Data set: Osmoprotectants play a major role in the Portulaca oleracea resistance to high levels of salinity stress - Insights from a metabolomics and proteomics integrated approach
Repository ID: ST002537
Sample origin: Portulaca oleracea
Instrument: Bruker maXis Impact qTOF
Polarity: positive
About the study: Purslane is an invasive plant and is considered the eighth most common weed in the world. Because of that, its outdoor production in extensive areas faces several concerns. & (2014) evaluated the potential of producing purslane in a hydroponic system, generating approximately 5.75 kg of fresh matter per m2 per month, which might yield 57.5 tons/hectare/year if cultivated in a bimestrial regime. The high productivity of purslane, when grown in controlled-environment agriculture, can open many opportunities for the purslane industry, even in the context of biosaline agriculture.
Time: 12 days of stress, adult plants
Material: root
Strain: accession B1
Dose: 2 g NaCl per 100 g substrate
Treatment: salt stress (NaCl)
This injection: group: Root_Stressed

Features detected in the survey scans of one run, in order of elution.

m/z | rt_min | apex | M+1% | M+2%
700.5 | 16.45 | 9.7e2 | - | -
438.4 | 16.45 | 8.7e2 | - | -
327.2 | 16.47 | 1.4e3 | - | -
308.2 | 16.47 | 8.6e2 | - | -
839.1 | 16.47 | 1.1e3 | - | -
818.7 | 16.47 | 1.1e3 | - | -
838.6 | 16.47 | 8.8e2 | - | -
482.4 | 16.47 | 8.4e2 | - | -
423.0 | 16.48 | 8.4e2 | - | -
409.4 | 16.49 | 1.5e3 | - | -
797.7 | 16.49 | 1.2e3 | - | -
925.7 | 16.50 | 9.1e2 | - | -
954.7 | 16.51 | 1.0e3 | - | -
360.3 | 16.51 | 9.5e2 | - | -
810.7 | 16.51 | 8.2e2 | - | -
301.0 | 16.52 | 1.2e3 | - | -
522.6 | 16.52 | 1.0e3 | - | -
903.7 | 16.52 | 2.0e3 | - | -
362.9 | 16.52 | 1.1e3 | - | -
817.7 | 16.52 | 1.1e3 | - | -
739.5 | 16.52 | 9.7e2 | - | -
654.3 | 16.53 | 8.5e2 | - | -
327.2 | 16.54 | 1.3e3 | - | -
441.3 | 16.54 | 9.4e2 | - | -
758.6 | 16.55 | 8.9e2 | - | -
732.6 | 16.56 | 1.0e3 | - | -
301.1 | 16.56 | 9.4e2 | - | -
606.6 | 16.56 | 9.0e2 | - | -
810.7 | 16.57 | 1.3e3 | - | -
433.3 | 16.57 | 8.9e2 | - | -
285.0 | 16.57 | 1.4e3 | - | -
860.8 | 16.57 | 1.4e3 | - | -
409.4 | 16.57 | 1.3e3 | - | -
984.2 | 16.57 | 8.8e2 | - | -
307.2 | 16.58 | 2.1e3 | - | -
731.6 | 16.58 | 1.6e3 | - | -
293.2 | 16.58 | 9.7e2 | - | -
1071.3 | 16.58 | 8.2e2 | - | -
327.2 | 16.60 | 1.7e3 | - | -
788.7 | 16.61 | 1.8e3 | - | -
827.7 | 16.61 | 1.3e3 | - | -
700.8 | 16.61 | 1.1e3 | - | -
886.8 | 16.61 | 1.1e3 | - | -
778.6 | 16.61 | 1.1e3 | - | -
715.6 | 16.61 | 1.0e3 | - | -
606.6 | 16.62 | 1.3e3 | - | -
844.7 | 16.62 | 1.3e3 | - | -
362.9 | 16.62 | 1.1e3 | - | -
470.3 | 16.62 | 8.9e2 | - | -
438.4 | 16.62 | 8.5e2 | - | -
378.9 | 16.63 | 9.3e2 | - | -
751.5 | 16.63 | 8.6e2 | - | -
693.5 | 16.63 | 8.3e2 | - | -
805.7 | 16.64 | 2.1e3 | - | -
843.7 | 16.64 | 1.6e3 | - | -
824.8 | 16.64 | 9.9e2 | - | -
505.9 | 16.64 | 9.6e2 | - | -
784.8 | 16.65 | 1.3e3 | - | -
796.7 | 16.66 | 1.6e3 | - | -
293.2 | 16.66 | 1.1e3 | - | -
589.6 | 16.66 | 1.1e3 | - | -
694.7 | 16.66 | 9.4e2 | - | -
409.4 | 16.66 | 8.8e2 | - | -
301.1 | 16.67 | 1.1e3 | - | -
681.5 | 16.67 | 9.4e2 | - | -
700.5 | 16.67 | 8.6e2 | - | -
722.5 | 16.67 | 1.1e3 | - | -
810.7 | 16.68 | 1.3e3 | - | -
664.5 | 16.68 | 9.3e2 | - | -
797.8 | 16.69 | 1.0e3 | - | -
327.2 | 16.69 | 1.0e3 | - | -
806.7 | 16.69 | 8.8e2 | - | -
1042.2 | 16.70 | 9.5e2 | - | -
855.7 | 16.71 | 1.5e3 | - | -
723.0 | 16.72 | 9.8e2 | - | -
297.2 | 16.72 | 9.2e2 | - | -
874.8 | 16.72 | 1.6e3 | - | -
694.7 | 16.72 | 1.3e3 | - | -
424.9 | 16.73 | 8.7e2 | - | -
479.2 | 16.73 | 8.4e2 | - | -
693.7 | 16.74 | 1.6e3 | - | -
461.4 | 16.74 | 9.6e2 | - | -
710.7 | 16.74 | 9.4e2 | - | -
397.3 | 16.74 | 8.8e2 | - | -
388.2 | 16.74 | 8.5e2 | - | -
438.4 | 16.74 | 8.4e2 | - | -
307.2 | 16.75 | 2.2e3 | - | -
810.1 | 16.75 | 9.1e2 | - | -
694.7 | 16.76 | 1.3e3 | - | -
872.8 | 16.76 | 8.3e2 | - | -
693.7 | 16.77 | 1.5e3 | - | -
369.4 | 16.77 | 1.1e3 | - | -
810.7 | 16.77 | 1.5e3 | - | -
362.9 | 16.77 | 1.4e3 | - | -
851.8 | 16.78 | 1.1e3 | - | -
836.8 | 16.78 | 9.9e2 | - | -
896.6 | 16.78 | 9.2e2 | - | -
523.8 | 16.78 | 9.1e2 | - | -
285.0 | 16.79 | 1.4e3 | - | -
827.7 | 16.80 | 8.4e2 | - | -
